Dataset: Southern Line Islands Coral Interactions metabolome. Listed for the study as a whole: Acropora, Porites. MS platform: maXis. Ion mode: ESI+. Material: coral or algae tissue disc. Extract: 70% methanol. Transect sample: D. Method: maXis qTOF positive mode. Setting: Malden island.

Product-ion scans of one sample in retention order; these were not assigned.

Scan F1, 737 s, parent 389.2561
- > 40 %: 123.0454; 123.0939; 132.9879; 135.0825; 138.0643; 140.9062; 147.0047; 150.0903; 153.1069; 155.0463; 163.0731; 178.9849; 191.0693; 195.1766; 197.1167; 205.1268; 213.8404; 219.0584; 221.8866; 231.0786; 235.1354; 259.1586; 261.1458; 265.1396; 277.1353; 287.1562; 303.2267; 305.1290; 317.1776; 319.1792; 329.1344; 331.1852; 331.2356; 361.1735; 387.1953; 387.2493

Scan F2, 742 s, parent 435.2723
- > 40 %: 433.2219; 433.2527; 433.2851; 433.3279; 433.3328
- 10–40 %: 116.0572; 121.0630; 150.0915; 179.0774; 191.1451; 205.0800; 213.0135; 229.0337; 231.0230; 247.1344; 249.2037; 261.1506; 271.1614; 279.1473; 280.1660; 295.2007; 302.1765; 305.1766; 315.1523; 333.1501; 337.1728; 337.2202; 345.2856; 347.2906; 367.2004; 368.1660; 371.3004; 375.3237; 376.3299; 418.1828; 433.1541

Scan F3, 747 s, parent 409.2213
- > 40 %: 46.9653; 57.0476; 123.0389; 141.0907; 149.0704; 164.9212; 179.1029; 180.0737; 207.1343; 209.1114; 237.1004; 248.1789; 275.1629; 277.1314; 279.1157; 286.3073; 296.1536; 345.2328; 347.1956; 349.1920; 351.1740; 371.1714; 407.2359
- 10–40 %: 137.0537; 137.1330; 139.0344; 163.1038; 205.0787; 233.1196; 239.1262; 291.1502; 309.2177; 339.1103; 344.2351; 349.2766; 407.2869

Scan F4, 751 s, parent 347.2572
- > 40 %: 133.1081; 137.1359; 139.1242; 151.0706; 151.1049; 153.0857; 193.0869; 199.1322; 201.1059; 205.1794; 220.1008; 221.1089; 228.1005; 236.1084; 239.0227; 245.1105; 249.1059; 254.1256; 261.1088; 261.1442; 273.1342; 279.1104; 282.1278; 282.7466; 287.1310; 289.1682; 290.1811; 291.1278; 291.2302; 293.1792; 304.1964; 313.1761; 331.1942; 345.1400; 345.1897; 347.2598

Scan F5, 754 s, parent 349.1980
- > 40 %: 198.9967; 221.0697; 247.1707; 291.1518; 291.1914; 305.1647; 347.1672; 347.2084; 349.1928
- 10–40 %: 107.0858; 123.0281; 151.0383; 205.1617; 211.0909; 213.1083; 215.0915; 221.1141; 223.1074; 234.0752; 234.1178; 235.1239; 237.1075; 254.1503; 254.2423; 261.1337; 261.1787; 276.7835; 279.1228; 279.1494; 289.1403; 289.1876; 291.2321; 293.0965; 305.2099; 332.1900; 333.1666

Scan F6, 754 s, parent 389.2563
- > 40 %: 46.9080; 219.9108; 231.0638; 271.1727; 323.2218; 328.2977; 331.1869; 331.2124; 346.1876; 347.1882; 349.1825; 354.1840; 387.2013; 387.2370
- 10–40 %: 123.0389; 127.1122; 134.0391; 165.0541; 173.0656; 191.1328; 205.1186; 221.1124; 235.0899; 235.1296; 247.1671; 253.1355; 275.7343; 277.1805; 311.1842; 313.1931; 321.1319; 329.1313; 347.0473; 347.2253; 372.2189; 386.2203

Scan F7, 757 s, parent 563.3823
- > 40 %: 226.9495; 563.3770
- 10–40 %: 154.0591; 158.9643; 193.0803; 200.9834; 224.1337; 235.1294; 235.1691; 238.1083; 271.1594; 284.2903; 291.1194; 325.1603; 405.3079; 560.3994; 560.4479; 560.5000; 561.3581; 561.4078; 561.4493; 561.5065
- ≤ 10 %: 127.1502; 203.0230; 219.1263; 227.9460; 249.1768; 258.2720; 293.2062; 365.2096; 394.1789; 426.7336; 461.3525; 501.3060; 503.2793; 560.3411

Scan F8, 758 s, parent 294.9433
- > 40 %: 158.9638; 207.1358; 226.9491; 293.1335; 293.1704
- 10–40 %: 91.0545; 111.0031; 112.0288; 123.0422; 123.0852; 125.0160; 127.0739; 131.0853; 133.0844; 135.0826; 139.0296; 149.0583; 152.1161; 160.1382; 163.1113; 164.0812; 165.0873; 177.0762; 181.0802; 191.1052; 193.0803; 195.1128; 219.1776; 221.1461; 235.1262; 236.1346; 249.1831; 257.1793; 276.1573; 293.0992; 293.2089

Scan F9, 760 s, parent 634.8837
- > 40 %: 226.9497
- 10–40 %: 158.9624; 294.9356; 362.9235
- ≤ 10 %: 130.1582; 227.9508; 228.9584; 253.1003; 255.1277; 261.1779; 293.0887; 293.1841; 300.1259; 313.1319; 323.1820; 336.1876; 361.2340; 366.2598; 370.1400; 373.0982; 377.1999; 380.2172; 430.9278; 433.1693; 434.2573; 448.2839; 451.2809; 491.3087; 531.3842; 547.4239; 568.8694; 631.3910; 631.4332; 631.6000; 632.4106; 632.5133

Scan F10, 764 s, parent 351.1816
- > 40 %: 215.0208; 349.1845
- 10–40 %: 90.9823; 95.0437; 97.0685; 101.0599; 123.0393; 123.1160; 125.0248; 151.1186; 157.9694; 178.9881; 191.1051; 194.1020; 195.1432; 197.0860; 217.0452; 217.0775; 235.0988; 237.1295; 239.9884; 246.1103; 247.1261; 261.1426; 274.0708; 278.1353; 279.1553; 283.1567; 287.2000; 291.1107; 291.1566; 292.1525; 293.1331; 295.1060; 316.9437; 333.1292

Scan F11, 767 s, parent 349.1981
- > 40 %: 107.0080; 107.8496; 161.0901; 177.0799; 181.0776; 193.0833; 194.1282; 220.1393; 233.1209; 235.0912; 237.1127; 237.1525; 249.1531; 261.1829; 270.1236; 271.1282; 277.2449; 281.1459; 287.1614; 289.1108; 289.1413; 291.2297; 293.1350; 293.1759; 302.2072; 303.1872; 329.1258; 331.2089; 347.1084; 347.1638; 347.2081
- 10–40 %: 181.1205; 287.1884; 291.1143
- ≤ 10 %: 228.8060; 234.1156

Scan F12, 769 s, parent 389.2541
- > 40 %: 389.2542
- 10–40 %: 387.2413
- ≤ 10 %: 101.0547; 135.0443; 175.0783; 181.0887; 183.0599; 195.1087; 198.1340; 209.1244; 211.0515; 231.1078; 246.1529; 255.0579; 255.2703; 261.1318; 263.1588; 275.1714; 287.1468; 287.1658; 287.2193; 289.1790; 293.1423; 296.3372; 299.2016; 301.1844; 303.2362; 319.1964; 321.1841; 332.2716; 337.6847; 342.2867; 347.1758; 362.2402; 371.1893; 373.1052

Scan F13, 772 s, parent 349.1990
- > 40 %: 123.0497; 139.0719; 142.1565; 144.0852; 155.0613; 158.9618; 161.1019; 163.0706; 165.0899; 181.0927; 193.0804; 205.0416; 205.0872; 207.1016; 209.0711; 211.1281; 221.1108; 235.1265; 237.1022; 243.1222; 247.1202; 249.1610; 255.1598; 275.1595; 279.1223; 281.1377; 287.1666; 289.1465; 290.8446; 291.1569; 291.2282; 293.1436; 293.1913; 329.1998; 331.1745; 347.2094

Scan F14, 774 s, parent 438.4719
- > 40 %: 438.4665
- 10–40 %: 186.1858; 187.1878; 214.2147
- ≤ 10 %: 94.0665; 120.0483; 123.0434; 125.0228; 137.0631; 139.1119; 153.0481; 158.9618; 164.0865; 184.9919; 191.0999; 193.0836; 195.1001; 200.1978; 209.1518; 211.0905; 214.2468; 228.2298; 229.2357; 242.2463; 251.0846; 259.3033; 263.1571; 268.2985; 277.1535; 303.0817; 304.2714; 309.1650; 359.2702; 371.1561; 373.1700; 436.3023

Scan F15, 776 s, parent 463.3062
- > 40 %: 463.3048
- 10–40 %: 179.0981; 235.1263; 291.2292; 443.3549; 461.2746; 461.3274; 461.3588
- ≤ 10 %: 122.0984; 123.0420; 158.9623; 177.0848; 181.0853; 193.0451; 193.1032; 214.2219; 217.0667; 231.1463; 271.1736; 277.1420; 287.1456; 291.1462; 315.0770; 329.8260; 335.1350; 336.1929; 349.2670; 361.1714; 364.1772; 372.2432; 373.1961; 396.8603; 401.2903; 433.2710; 445.2570; 461.7954

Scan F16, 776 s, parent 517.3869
- > 40 %: 407.2362; 447.2945; 515.3274; 515.3394; 515.4010; 515.4409; 517.3840
- 10–40 %: 107.0448; 123.0415; 157.0979; 158.9594; 161.0216; 173.1395; 177.0901; 193.0904; 226.9514; 247.0459; 277.1400; 287.3195; 303.1242; 309.1744; 363.2901; 369.2077; 372.2393; 381.0771; 387.1702; 389.2251; 455.2874; 458.3953; 458.7935; 471.1017; 473.2902; 514.4111; 514.5309; 514.5917; 515.2420

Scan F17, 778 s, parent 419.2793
- > 40 %: 417.2495; 419.2779
- 10–40 %: 111.0108; 126.0200; 148.9327; 155.0297; 158.9660; 177.0913; 179.0982; 189.0508; 189.0863; 195.1101; 235.1256; 237.1493; 251.1221; 261.1246; 262.1931; 272.1414; 275.7222; 279.1633; 287.1711; 292.1540; 294.1407; 302.1791; 306.1379; 315.1734; 320.0676; 333.1653; 333.2908; 345.1750; 350.2372; 361.2266; 363.1715; 370.8699; 374.3276; 417.2969

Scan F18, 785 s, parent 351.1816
- > 40 %: 109.0993; 190.9848; 203.1456; 217.0431; 235.0944; 235.1329; 237.1213; 265.1310; 291.1487; 349.1910
- 10–40 %: 108.0872; 123.0415; 133.0711; 149.1342; 152.0357; 187.1126; 193.0809; 209.0775; 217.0109; 217.1106; 221.0759; 274.1576; 281.2086; 285.1407; 289.1575; 290.1500; 293.1343; 295.1859; 296.0140; 304.2027; 321.1685; 331.1754; 348.2135
- ≤ 10 %: 237.0968

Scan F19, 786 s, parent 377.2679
- > 40 %: 375.2309
- 10–40 %: 107.0551; 111.0790; 123.0415; 124.0835; 125.1077; 126.0399; 139.1850; 148.1151; 158.9648; 165.0879; 171.0012; 176.1140; 193.0871; 212.1421; 223.0899; 233.1112; 251.1073; 251.1294; 263.1352; 263.1626; 277.1415; 282.0637; 282.8967; 291.1544; 305.2068; 307.1466; 317.1612; 319.1208; 319.1564; 320.1888; 341.0860; 359.2523; 360.2905; 374.2271; 375.1787

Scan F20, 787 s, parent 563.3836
- > 40 %: 226.9526
- 10–40 %: 158.9636
- ≤ 10 %: 137.0565; 156.9288; 165.0891; 183.1347; 194.2333; 198.1137; 207.1052; 216.9212; 223.9529; 257.0718; 265.1408; 271.1539; 279.1200; 284.2945; 293.1413; 294.9399; 311.9406; 347.2487; 347.2895; 361.2963; 415.3534; 459.1176; 460.7567; 475.8744; 485.1016; 491.1611; 497.2849; 521.3092; 525.8543; 526.3611; 560.3170; 560.3899; 561.3538; 561.3597

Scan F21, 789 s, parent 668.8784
- > 40 %: 226.9498; 430.9113
- 10–40 %: 130.1617; 158.9630; 183.1097; 218.9202; 229.0080; 275.1595; 301.8700; 362.9313; 365.0461; 371.2095; 498.9078; 515.7824; 561.3707; 566.8937; 567.2524; 600.4567; 604.3549; 632.8967; 634.8716; 635.9748; 665.4337; 666.4984; 667.3382
- ≤ 10 %: 106.9538; 172.1007; 342.2916; 447.8968; 464.9041; 637.8835; 664.4446

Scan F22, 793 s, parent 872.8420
- > 40 %: 226.9490
- 10–40 %: 54.9360; 226.9798; 227.9463; 242.9275; 243.9363; 294.9289; 321.1287; 362.9189; 363.1714; 368.1792; 378.8881; 394.2981; 411.1768; 430.9183; 431.9553; 435.2377; 446.3738; 462.8685; 463.8411; 465.0378; 498.8907; 505.2109; 506.2852; 510.8724; 558.9644; 596.8538; 599.0098; 635.9054; 650.1986; 715.7225; 758.7618; 771.8384; 783.9286; 802.7081; 838.8182

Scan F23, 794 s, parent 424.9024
- > 40 %: 220.9348; 288.9210
- 10–40 %: 144.0712; 147.1115; 150.0592; 152.9524; 153.0632; 165.1261; 170.0550; 178.1164; 179.1059; 181.0128; 185.1141; 214.9146; 221.9348; 228.9454; 230.8980; 232.9313; 233.8775; 238.9390; 239.1113; 285.1270; 290.9165; 314.1306; 336.1159; 345.1596; 356.9024; 357.1878; 361.2391; 363.1957; 363.2279; 382.1164; 397.2446; 400.9981; 423.1735; 423.2108

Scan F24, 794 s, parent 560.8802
- > 40 %: 220.9370; 288.9232
- 10–40 %: 135.1154; 146.0969; 153.0927; 158.9672; 177.1191; 199.2496; 204.1453; 223.0481; 232.8953; 245.0538; 264.1562; 265.0595; 276.1284; 282.9035; 282.9305; 292.9142; 294.7277; 304.8903; 319.1846; 320.2309; 321.1719; 326.0376; 333.2794; 334.1666; 350.8925; 354.8294; 363.2089; 431.2364; 491.8048; 502.3124; 505.9008; 525.8081; 535.3392; 541.2268

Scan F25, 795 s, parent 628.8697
- > 40 %: 288.9204; 424.8999; 627.3235
- 10–40 %: 97.8607; 118.0874; 122.9222; 200.2313; 215.1413; 226.9604; 232.1217; 237.1732; 242.9193; 261.1178; 283.1811; 289.1133; 289.9160; 296.1851; 305.1579; 351.2916; 361.1673; 366.3945; 368.9018; 370.7850; 378.2032; 387.8868; 395.1884; 401.1735; 492.8514; 515.7748; 523.3465; 538.3506; 575.5035; 580.9979; 584.5342; 619.3126; 626.8393

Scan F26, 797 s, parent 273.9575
- > 40 %: 158.9276
- 10–40 %: 96.9297; 100.9642; 107.0880; 109.0993; 111.9070; 121.0056; 123.0149; 135.9797; 139.0042; 146.9233; 156.8922; 160.9180; 162.1296; 163.9135; 170.9256; 172.8592; 173.1315; 174.8976; 176.9323; 179.8979; 186.0414; 186.9247; 192.9095; 193.0173; 194.9716; 197.9342; 198.9395; 200.9107; 202.9329; 204.0174; 207.9479; 214.9160; 222.9471; 236.1353; 271.9211

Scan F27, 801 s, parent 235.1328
- > 40 %: 102.8669; 104.9586; 112.9578; 113.9394; 113.9649; 115.9666; 116.9890; 121.0646; 131.0742; 133.9264; 140.9143; 156.9734; 165.9023; 169.8473; 174.9021; 176.9812; 177.0792; 180.9110; 183.9136; 185.9299; 188.1347; 202.0972; 206.8671; 208.9506
- 10–40 %: 145.0642; 145.0930; 158.9307; 160.0303; 166.9752; 172.0358; 172.8853; 176.9309; 177.1560; 178.0844; 216.0939; 225.8868

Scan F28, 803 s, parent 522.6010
- > 40 %: 163.1066; 193.0876; 242.9985; 293.1305; 296.9183; 320.9540; 338.8322; 340.3029; 341.1590; 341.9461; 361.8860; 397.7878; 409.2542; 412.0048; 414.8295; 423.1363; 436.8463; 451.5020; 477.0074; 481.1371; 486.2718; 506.2854; 518.7891
- 10–40 %: 279.1627; 293.2020; 339.0961; 387.8238; 391.2453; 407.8381; 408.7108; 418.2009; 459.7097; 461.1404; 463.3313; 479.2791; 519.2969

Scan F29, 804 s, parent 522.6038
- > 40 %: 153.0162; 171.1154; 185.0841; 209.0829; 237.1056; 267.1241; 271.3238; 290.0444; 296.9011; 297.7968; 309.1690; 309.2320; 317.7529; 320.1771; 323.0898; 323.1685; 348.6662; 348.9858; 369.8577; 386.8875; 388.2314; 391.1704; 413.2864; 419.7693; 424.7713; 428.4465; 437.8327; 440.8405; 442.2332; 452.7758; 464.5144; 495.2531; 503.3249; 518.7618; 520.5494
- 10–40 %: 456.2085

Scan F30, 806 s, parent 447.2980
- > 40 %: 109.0597; 137.0936; 168.9252; 183.1156; 204.9166; 232.9257; 238.1151; 240.1033; 243.1228; 262.1467; 263.1252; 263.1769; 273.0841; 273.1071; 290.9267; 291.1813; 295.9864; 300.8273; 307.1603; 309.1483; 318.8148; 333.1631; 334.2647; 335.1823; 335.8313; 356.9545; 365.2144; 365.2828; 368.3285; 382.1498; 388.1808; 393.1769; 400.2332; 401.2253; 414.2989; 429.2712

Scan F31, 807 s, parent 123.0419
- > 40 %: 107.0735
- 10–40 %: 94.0686; 103.0528; 104.0086; 121.0887

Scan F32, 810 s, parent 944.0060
- > 40 %: 193.0891; 429.2506; 446.3617; 943.9923
- 10–40 %: 135.0506; 267.1211; 335.0038; 463.2459; 560.8582; 632.7881; 809.6599; 925.2404
- ≤ 10 %: 703.1172; 790.3847

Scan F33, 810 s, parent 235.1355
- > 40 %: 136.9212; 158.9270; 158.9897; 166.9753; 172.9455; 176.0637; 184.9083; 198.9267; 205.9208; 209.9445; 216.9462; 232.8831
- 10–40 %: 97.9414; 113.9628; 117.0257; 124.0080; 127.8900; 160.9103; 161.9142; 166.9521; 168.9071; 168.9278; 169.1012; 170.9308; 174.9273; 177.9172; 178.9142; 183.9164; 186.9382; 188.9684; 190.9407; 193.9058; 201.9276; 213.9169; 227.8895; 228.8972

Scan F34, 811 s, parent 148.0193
- > 40 %: 105.9520; 120.0859; 121.0887; 123.9593; 133.0768; 135.1038
- 10–40 %: 104.0472; 107.0756

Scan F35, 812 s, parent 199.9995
- > 40 %: 49.9408; 122.9466; 129.9577; 138.9572; 156.9759; 174.9823
- 10–40 %: 47.9388; 100.9402; 106.9911; 113.9372; 116.9718; 120.9557; 123.9504; 134.9395; 135.9564; 136.9328; 140.9588; 141.9528; 152.9523; 158.9685; 159.0775; 169.9485; 176.9759; 180.9243; 192.9812
- ≤ 10 %: 120.9376; 191.1028

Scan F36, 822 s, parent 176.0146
- > 40 %: 104.0531; 106.9663; 109.0783; 114.9634; 115.9771; 120.9550; 129.0222; 131.0695; 138.9624; 155.9124; 157.9647
- 10–40 %: 92.9062; 100.9560; 103.0526; 116.9372; 117.0406; 122.9456; 146.1159; 156.9649; 158.9656
- ≤ 10 %: 69.9368

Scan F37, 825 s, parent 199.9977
- > 40 %: 138.9631; 156.9718
- 10–40 %: 89.9433; 97.0883; 116.9782; 118.0224; 120.9596; 122.9486; 125.0029; 127.9687; 128.9510; 131.9803; 136.9421; 137.0865; 137.9641; 138.0296; 139.1848; 140.9560; 140.9774; 150.9551; 158.9648; 160.9607; 168.9717; 174.9759; 176.9785; 192.9949
- ≤ 10 %: 156.9957; 177.9816

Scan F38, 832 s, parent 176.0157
- > 40 %: 102.0951; 106.9601; 106.9927; 122.9529; 128.9476; 138.9535; 139.9559; 154.9078; 157.0156
- 10–40 %: 112.1090; 133.0066; 134.9301; 144.0614; 152.9644; 154.9252; 156.9632; 170.9253

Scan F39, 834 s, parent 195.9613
- > 40 %: 116.9760; 120.9499; 136.9257; 138.9512; 138.9644; 156.9660; 174.9697; 175.0061; 192.9810
- 10–40 %: 121.1368; 124.9961; 129.9803; 134.9787; 139.9513; 163.8394; 175.0957; 175.9711
- ≤ 10 %: 151.9569

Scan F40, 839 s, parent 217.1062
- > 40 %: 116.9322; 136.9211; 153.0187; 158.9269; 176.9309; 185.9380
- 10–40 %: 135.9262; 145.0426; 148.9469; 154.9336; 172.9533; 174.9404; 212.9891
